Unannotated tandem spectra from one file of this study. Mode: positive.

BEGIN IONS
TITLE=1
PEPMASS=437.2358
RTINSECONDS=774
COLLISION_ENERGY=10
437.144 10
437.236 999
END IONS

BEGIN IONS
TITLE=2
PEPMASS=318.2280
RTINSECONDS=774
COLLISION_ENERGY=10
241.144 15
277.038 13
295.048 22
295.088 14
318.228 999
END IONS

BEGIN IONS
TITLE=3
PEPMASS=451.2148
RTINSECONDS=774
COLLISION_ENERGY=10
451.215 999
END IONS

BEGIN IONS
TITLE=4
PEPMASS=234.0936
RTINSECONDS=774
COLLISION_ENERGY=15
139.052 22
152.059 17
159.049 10
161.065 92
168.054 10
174.073 41
181.062 35
183.078 205
190.068 11
196.086 47
203.075 39
205.091 268
210.951 6
212.081 48
225.088 10
234.094 999
END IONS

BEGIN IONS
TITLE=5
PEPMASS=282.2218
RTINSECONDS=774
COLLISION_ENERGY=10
265.981 7
282.222 999
END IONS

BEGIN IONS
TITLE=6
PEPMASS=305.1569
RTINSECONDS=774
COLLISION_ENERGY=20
305.157 999
END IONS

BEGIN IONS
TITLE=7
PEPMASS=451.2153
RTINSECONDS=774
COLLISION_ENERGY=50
393.209 999
451.215 195
END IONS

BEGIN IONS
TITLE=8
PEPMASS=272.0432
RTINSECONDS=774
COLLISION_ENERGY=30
62.060 41
84.960 40
116.985 98
131.001 125
143.000 33
146.995 30
156.980 242
157.016 39
158.995 384
160.975 75
162.990 68
170.995 22
174.900 38
174.990 999
177.006 169
178.985 42
184.986 59
185.011 162
189.006 66
192.911 79
194.097 26
202.985 33
203.021 44
213.006 73
213.044 121
231.016 225
231.054 157
249.027 93
249.065 27
250.025 38
END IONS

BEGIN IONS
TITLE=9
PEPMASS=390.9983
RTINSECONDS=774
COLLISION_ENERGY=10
71.085 21
144.044 140
149.023 58
167.033 28
256.977 38
274.987 999
275.993 149
282.992 46
286.987 29
287.995 34
292.998 156
294.004 30
301.003 31
302.982 23
303.991 53
304.998 75
306.005 48
311.995 21
330.997 33
331.984 20
332.993 26
363.003 72
373.996 61
390.998 467
END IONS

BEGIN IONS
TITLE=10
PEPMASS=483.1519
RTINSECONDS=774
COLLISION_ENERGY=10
483.151 999
END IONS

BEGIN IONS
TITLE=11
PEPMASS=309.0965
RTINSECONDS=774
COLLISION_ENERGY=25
89.060 57
133.086 19
265.111 5
267.044 45
309.097 999
END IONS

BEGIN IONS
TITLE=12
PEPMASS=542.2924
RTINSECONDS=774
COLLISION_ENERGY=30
114.066 999
END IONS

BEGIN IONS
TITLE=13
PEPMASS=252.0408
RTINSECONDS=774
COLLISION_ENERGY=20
104.107 21
123.081 27
130.050 16
137.964 38
155.975 52
163.988 224
179.983 64
181.999 316
200.919 59
205.999 137
208.014 666
210.903 56
223.904 70
228.913 250
228.924 128
229.016 26
229.038 40
229.075 103
241.915 41
246.924 16
250.025 109
252.040 999
END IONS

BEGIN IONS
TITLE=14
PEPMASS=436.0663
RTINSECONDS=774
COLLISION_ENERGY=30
85.028 34
114.066 27
126.970 43
144.044 187
144.981 78
159.008 98
162.991 41
177.018 37
187.002 999
188.006 30
205.013 377
214.997 441
218.012 108
233.008 524
236.023 293
251.019 26
254.033 56
259.096 23
259.180 21
260.021 98
260.036 103
260.090 52
260.128 41
261.075 22
261.110 36
277.096 24
278.032 33
278.047 184
288.018 166
306.028 143
316.013 66
334.023 76
372.238 25
END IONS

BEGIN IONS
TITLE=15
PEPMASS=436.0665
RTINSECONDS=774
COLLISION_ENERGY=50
56.964 122
84.959 72
85.028 153
98.975 89
98.986 42
110.975 29
114.066 21
116.985 79
116.997 94
126.970 342
128.985 47
135.007 52
144.044 412
144.980 999
145.047 59
158.996 57
159.007 72
162.991 565
167.996 27
172.975 25
174.022 134
187.002 554
190.986 69
191.995 35
192.033 108
193.990 33
200.002 37
205.013 212
218.012 415
235.985 22
236.023 983
237.026 69
254.033 187
259.039 23
END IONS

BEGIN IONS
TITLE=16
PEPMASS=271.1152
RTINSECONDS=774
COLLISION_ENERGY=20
81.070 6
83.085 6
95.085 12
109.101 10
121.064 12
144.044 7
158.995 8
168.102 7
174.990 12
192.911 9
202.895 7
212.164 9
220.905 17
229.039 5
230.890 17
231.054 23
235.133 11
244.097 12
247.027 29
248.029 21
248.900 28
249.027 16
253.195 6
271.115 999
END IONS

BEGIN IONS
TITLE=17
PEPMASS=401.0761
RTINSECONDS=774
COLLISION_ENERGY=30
199.064 43
207.138 38
225.044 231
225.111 38
225.147 21
225.160 22
243.054 999
261.065 177
266.070 25
END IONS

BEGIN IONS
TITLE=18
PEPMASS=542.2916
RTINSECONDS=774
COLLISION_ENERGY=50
114.066 999
END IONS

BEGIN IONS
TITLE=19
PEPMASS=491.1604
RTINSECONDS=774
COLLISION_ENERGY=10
429.233 56
430.237 90
431.239 25
491.161 999
END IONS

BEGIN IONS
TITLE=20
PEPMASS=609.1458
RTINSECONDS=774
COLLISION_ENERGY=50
271.060 999
END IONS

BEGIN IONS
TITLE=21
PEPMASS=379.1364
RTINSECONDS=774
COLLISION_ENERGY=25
144.044 15
175.111 66
187.107 30
194.996 9
201.051 9
202.055 16
203.068 7
223.053 18
236.022 12
256.942 39
274.953 135
292.964 117
310.974 36
315.005 8
315.980 6
379.136 999
END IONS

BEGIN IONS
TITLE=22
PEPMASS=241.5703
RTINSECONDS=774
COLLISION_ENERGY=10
159.969 114
177.979 151
178.017 34
196.028 42
199.987 26
200.001 33
200.972 72
200.995 117
201.033 25
209.057 26
210.047 49
218.008 51
218.982 34
219.044 28
221.057 107
222.065 27
223.096 31
223.132 20
230.062 999
231.069 26
236.023 111
239.068 409
END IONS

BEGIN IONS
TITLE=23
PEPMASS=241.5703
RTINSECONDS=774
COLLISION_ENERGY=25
56.964 213
84.959 156
85.027 180
89.059 201
97.028 196
98.975 310
114.065 164
115.979 223
116.985 257
131.974 420
134.996 196
149.984 213
153.054 226
158.996 152
159.969 751
163.111 269
170.996 193
176.938 159
177.007 203
177.956 194
177.979 999
178.017 367
189.007 170
190.986 460
191.106 499
196.028 487
196.096 191
199.997 182
209.117 174
218.008 224
218.982 206
218.998 149
224.103 178
230.062 546
236.023 996
239.068 180
END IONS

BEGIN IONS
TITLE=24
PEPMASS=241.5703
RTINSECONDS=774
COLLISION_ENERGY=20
73.027 57
85.028 81
89.059 69
97.028 59
131.974 67
153.054 53
159.969 307
163.111 66
170.996 62
176.938 61
177.956 81
177.979 412
178.017 126
189.007 54
190.057 46
190.986 150
191.106 175
192.054 93
196.028 163
199.062 54
199.998 49
200.972 57
200.995 49
201.059 87
209.057 48
209.117 83
212.052 70
218.008 95
218.983 56
218.999 61
221.057 123
223.096 50
230.062 999
232.997 74
236.023 131
239.068 369
END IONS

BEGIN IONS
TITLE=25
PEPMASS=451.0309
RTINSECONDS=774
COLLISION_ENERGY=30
114.066 161
133.977 78
144.044 601
145.047 20
157.966 88
171.993 100
173.972 999
174.980 122
177.967 72
185.972 23
186.980 155
187.988 47
188.987 21
189.995 38
191.982 73
199.988 984
200.990 35
202.975 145
203.983 228
231.054 21
242.998 83
250.003 87
256.977 470
257.981 52
274.987 843
275.090 73
275.125 51
275.991 81
276.007 109
282.992 293
286.988 176
289.984 40
293.012 164
294.016 40
304.997 155
373.163 134
END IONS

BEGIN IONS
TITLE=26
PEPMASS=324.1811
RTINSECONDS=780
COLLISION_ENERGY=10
89.975 617
178.227 999
187.075 537
210.081 502
251.118 577
264.921 680
265.107 892
268.990 604
278.100 613
282.858 811
282.906 944
283.086 843
300.870 585
300.902 740
301.073 825
301.096 770
301.903 938
305.178 603
END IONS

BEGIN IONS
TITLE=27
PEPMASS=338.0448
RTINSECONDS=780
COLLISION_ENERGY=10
162.053 6
247.026 7
296.935 9
296.995 6
297.043 7
298.051 6
314.945 9
315.005 19
315.886 9
320.034 107
321.037 11
333.017 10
338.045 999
END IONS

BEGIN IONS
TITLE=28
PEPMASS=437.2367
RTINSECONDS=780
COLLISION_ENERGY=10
64.955 8
120.095 13
253.900 15
261.111 39
262.107 17
390.057 14
414.940 13
417.487 14
437.237 999
END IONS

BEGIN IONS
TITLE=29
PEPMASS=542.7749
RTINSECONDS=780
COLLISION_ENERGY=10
93.959 31
96.057 53
114.066 64
137.970 36
144.141 53
236.908 49
263.281 50
268.100 54
300.170 82
344.374 56
379.227 43
459.258 59
497.155 53
534.262 52
542.774 999
END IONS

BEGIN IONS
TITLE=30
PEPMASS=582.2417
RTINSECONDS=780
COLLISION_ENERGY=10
63.927 27
104.902 15
109.992 27
117.941 29
157.025 28
321.306 26
321.325 18
324.090 27
369.825 26
380.183 48
384.457 25
399.153 47
417.162 312
437.987 24
534.527 28
582.242 999
END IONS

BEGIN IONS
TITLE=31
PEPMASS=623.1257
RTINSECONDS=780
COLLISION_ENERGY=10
99.087 12
121.945 8
154.140 11
160.880 14
162.976 12
205.188 8
252.732 11
288.704 13
344.107 14
364.672 13
367.196 13
374.946 12
447.092 125
498.606 14
535.471 12
567.337 11
604.656 13
612.923 15
621.226 14
623.125 999
END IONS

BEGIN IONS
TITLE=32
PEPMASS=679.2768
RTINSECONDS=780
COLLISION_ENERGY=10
89.084 15
213.160 14
268.735 11
292.889 14
294.146 17
354.713 16
400.709 14
411.142 14
416.735 15
459.281 35
460.284 18
469.097 15
513.565 17
679.277 999
END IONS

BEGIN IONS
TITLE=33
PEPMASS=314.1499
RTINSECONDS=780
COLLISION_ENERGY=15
106.145 5
114.055 8
130.049 16
153.091 5
168.110 6
178.032 18
183.988 6
184.992 7
201.005 7
232.928 8
247.047 6
257.043 11
268.153 8
273.026 18
273.042 6
273.064 20
283.174 5
290.889 7
291.037 18
292.034 7
296.148 6
297.152 7
308.900 57
309.901 17
314.150 999
END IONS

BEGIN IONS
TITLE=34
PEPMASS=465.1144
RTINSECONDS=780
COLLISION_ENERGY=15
104.117 22
111.146 43
112.073 40
189.972 39
221.105 39
229.050 999
281.818 33
289.070 41
289.104 41
367.005 43
405.082 667
425.183 39
435.321 34
END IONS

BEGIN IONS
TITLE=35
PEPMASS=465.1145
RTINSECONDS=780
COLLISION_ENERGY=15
61.040 24
84.051 22
137.040 22
137.864 21
178.225 67
229.050 999
289.070 44
289.105 37
289.142 32
349.059 34
359.044 58
377.055 34
388.391 22
405.082 531
418.444 22
419.041 21
455.513 22
459.803 21
END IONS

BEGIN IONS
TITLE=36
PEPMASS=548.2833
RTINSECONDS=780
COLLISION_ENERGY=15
146.173 50
177.990 52
179.973 58
209.097 30
263.077 60
287.264 52
340.665 62
343.922 62
393.919 56
409.028 46
453.708 48
519.031 56
526.915 56
548.283 999
END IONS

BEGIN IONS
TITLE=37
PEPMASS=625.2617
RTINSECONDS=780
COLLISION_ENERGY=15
90.872 19
132.936 24
139.106 21
151.127 24
182.915 13
230.018 22
261.915 21
273.024 16
318.381 22
345.072 21
351.375 11
359.091 22
389.961 22
449.228 245
576.458 22
602.631 21
625.261 999
END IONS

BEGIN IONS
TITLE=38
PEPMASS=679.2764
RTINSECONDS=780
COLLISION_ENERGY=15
115.937 11
222.961 20
245.094 9
259.149 18
325.288 18
361.984 13
362.992 17
393.299 17
460.286 24
483.239 58
503.244 20
521.209 33
679.277 999
END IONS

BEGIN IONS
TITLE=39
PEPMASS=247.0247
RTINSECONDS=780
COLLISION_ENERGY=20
64.015 20
81.070 24
91.054 55
93.070 28
95.086 30
107.085 24
109.101 22
123.117 20
129.066 72
130.050 38
131.053 24
133.101 51
136.076 54
139.051 55
145.101 31
148.060 22
149.064 37
151.112 24
159.117 31
178.224 58
183.121 27
187.111 19
187.149 24
189.128 20
201.005 58
201.091 36
201.127 32
201.164 29
203.021 30
203.107 31
219.018 44
223.904 22
229.086 43
229.123 38
229.159 51
247.025 999
END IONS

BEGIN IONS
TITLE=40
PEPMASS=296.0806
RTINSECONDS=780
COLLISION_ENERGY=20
211.065 22
213.044 37
229.075 159
231.054 100
250.939 31
252.041 28
253.999 40
255.054 65
273.065 681
291.075 999
296.081 76
END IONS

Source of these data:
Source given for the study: Homo sapiens
Dataset: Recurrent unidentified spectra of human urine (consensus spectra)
